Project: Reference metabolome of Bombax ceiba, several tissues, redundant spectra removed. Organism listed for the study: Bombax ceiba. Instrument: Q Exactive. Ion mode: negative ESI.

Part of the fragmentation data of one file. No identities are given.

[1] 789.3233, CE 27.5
[
78.958 ... 94
79.956 ... 30
96.959 ... 1000
96.968 ... 125
]

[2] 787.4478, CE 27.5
[
59.012 ... 74
61.987 ... 132
71.012 ... 82
169.122 ... 80
209.118 ... 1000
227.128 ... 202
253.092 ... 137
291.197 ... 277
309.207 ... 697
545.296 ... 95
]

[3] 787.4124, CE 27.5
[
169.123 ... 1000
171.102 ... 284
209.118 ... 149
253.093 ... 166
271.025 ... 172
272.033 ... 444
287.020 ... 317
291.197 ... 599
309.207 ... 831
420.069 ... 138
]

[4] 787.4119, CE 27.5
[
59.013 ... 88
71.013 ... 76
171.102 ... 339
197.118 ... 627
209.117 ... 107
211.133 ... 76
225.113 ... 108
253.093 ... 73
327.218 ... 136
787.416 ... 1000
]

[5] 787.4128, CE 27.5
[
59.012 ... 145
61.987 ... 189
169.123 ... 1000
171.102 ... 341
197.118 ... 240
209.118 ... 159
235.082 ... 176
253.092 ... 226
291.196 ... 332
309.207 ... 740
]

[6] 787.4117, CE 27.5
[
59.012 ... 97
169.123 ... 1000
171.102 ... 235
209.118 ... 236
235.082 ... 148
253.093 ... 164
291.197 ... 284
309.207 ... 638
697.416 ... 256
741.403 ... 102
]

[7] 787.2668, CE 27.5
[
59.013 ... 92
71.013 ... 111
75.007 ... 141
85.028 ... 155
99.008 ... 71
113.023 ... 178
121.028 ... 710
249.061 ... 425
371.098 ... 1000
372.102 ... 84
]

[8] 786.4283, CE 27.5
[
61.987 ... 1000
]

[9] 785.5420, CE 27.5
[
61.987 ... 74
195.138 ... 143
253.217 ... 22
277.217 ... 134
295.228 ... 1000
296.231 ... 110
]

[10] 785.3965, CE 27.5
[
59.012 ... 73
61.987 ... 174
71.013 ... 101
179.107 ... 94
185.118 ... 66
197.118 ... 781
209.118 ... 208
307.191 ... 116
767.387 ... 68
785.397 ... 1000
]

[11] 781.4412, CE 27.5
[
71.012 ... 64
78.985 ... 66
79.956 ... 107
80.964 ... 736
94.980 ... 172
148.990 ... 64
152.985 ... 68
164.985 ... 125
225.007 ... 210
781.441 ... 1000
]

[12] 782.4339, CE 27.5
[
61.987 ... 1000
]
